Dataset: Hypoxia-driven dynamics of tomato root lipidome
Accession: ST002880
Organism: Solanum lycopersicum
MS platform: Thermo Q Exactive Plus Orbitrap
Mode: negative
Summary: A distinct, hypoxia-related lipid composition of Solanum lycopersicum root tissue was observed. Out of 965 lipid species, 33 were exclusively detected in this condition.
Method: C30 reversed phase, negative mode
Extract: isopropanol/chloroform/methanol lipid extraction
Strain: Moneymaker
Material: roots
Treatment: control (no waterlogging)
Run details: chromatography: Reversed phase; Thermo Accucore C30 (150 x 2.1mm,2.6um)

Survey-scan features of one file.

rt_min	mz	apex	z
4.65	113.0231	1.5e5	-
4.65	143.9358	7.3e4	-
4.65	158.9683	6.7e4	-
4.65	159.0390	6.4e4	-
4.67	115.9151	1.8e5	-
4.67	214.8589	1.0e5	-
4.67	112.9802	8.2e4	-
4.70	144.9166	1.3e5	-
4.70	319.8174	8.0e4	-
4.70	321.8145	7.4e4	-
4.70	551.3439	6.5e4	-
4.75	297.2438	6.3e4	-
4.78	144.9174	1.2e5	-
4.78	358.8263	6.8e4	-
4.81	335.9124	1.2e5	-
4.81	144.8667	1.2e5	-
4.81	305.8968	8.6e4	-
4.81	112.9801	7.5e4	-
4.86	115.9607	1.6e5	-
4.86	849.4499	1.5e5	1
4.86	144.9802	9.5e4	-
4.86	116.9691	7.5e4	-
4.91	200.8511	3.4e5	-
4.91	568.3624	2.1e5	1
4.91	115.9154	1.9e5	-
4.94	415.8816	1.1e5	-
4.99	371.8860	1.2e5	-
5.02	694.4307	8.3e4	-
5.04	213.9182	1.7e5	1
5.07	228.9056	7.7e4	-
5.12	285.2438	3.0e5	1
5.12	480.3098	2.5e5	1
5.15	144.9165	1.2e5	-
5.15	158.9664	7.2e4	-
5.17	130.9277	4.4e5	-
5.17	137.0233	2.5e5	-
5.17	131.0701	2.0e5	-
5.17	159.0654	1.8e5	-
5.17	201.1127	1.3e5	-
5.17	294.1796	1.2e5	-
5.17	116.0340	7.6e4	-
5.17	112.9976	7.1e4	-
5.17	329.8462	6.8e4	-
5.20	135.8936	3.2e5	-
5.20	115.9151	2.2e5	-
5.20	115.8785	2.0e5	-
5.20	319.8172	1.9e5	-
5.20	197.8073	1.8e5	-
5.20	132.8990	1.7e5	-
5.20	321.8144	1.5e5	-
5.20	443.8236	1.2e5	-
5.20	116.9237	1.1e5	-
5.20	116.8860	1.0e5	-
5.20	150.8885	7.3e4	-
5.20	100.8990	6.0e4	-
5.20	132.8723	6.0e4	-
5.22	144.9167	1.2e5	-
5.22	606.3782	7.6e4	-
5.22	596.9355	6.3e4	-
5.25	117.9239	2.8e5	-
5.25	115.9236	1.9e5	-
5.25	132.9275	6.6e4	-
5.28	118.9314	1.7e5	-
5.28	116.9680	9.9e4	-
5.28	581.1409	7.0e4	-
5.30	113.0231	2.1e5	-
5.30	563.3355	7.8e4	-
5.30	112.9975	6.9e4	-
5.30	132.9715	6.2e4	-
5.36	115.8799	1.7e5	-
5.36	779.4079	1.4e5	1
5.36	144.8671	9.5e4	-
5.36	471.3328	8.5e4	-
5.36	496.9734	7.1e4	-
5.38	112.9884	1.4e5	-
5.46	158.9674	1.9e5	-
5.46	158.9086	1.5e5	-
5.46	112.9457	1.4e5	-
5.46	158.9799	1.3e5	-
5.46	114.9886	1.1e5	-
5.46	428.1873	8.4e4	-
5.49	265.1446	4.6e5	1
5.49	349.2420	1.7e5	1
5.49	112.9891	1.1e5	-
5.49	547.3282	6.4e4	-
5.52	339.2331	3.8e5	1
5.52	115.9153	2.3e5	-
5.52	115.9594	2.1e5	-
5.52	159.0385	1.9e5	-
5.52	375.2754	1.8e5	-
5.52	158.9814	1.7e5	-
5.52	429.1953	1.1e5	-
5.52	408.3351	1.0e5	-
5.52	158.9834	9.8e4	-
5.52	132.9170	5.9e4	-
5.54	130.9278	4.6e5	-
5.54	160.9783	3.4e5	-
5.54	158.9678	2.3e5	-
5.54	112.9445	1.3e5	-
5.54	383.2594	8.6e4	-
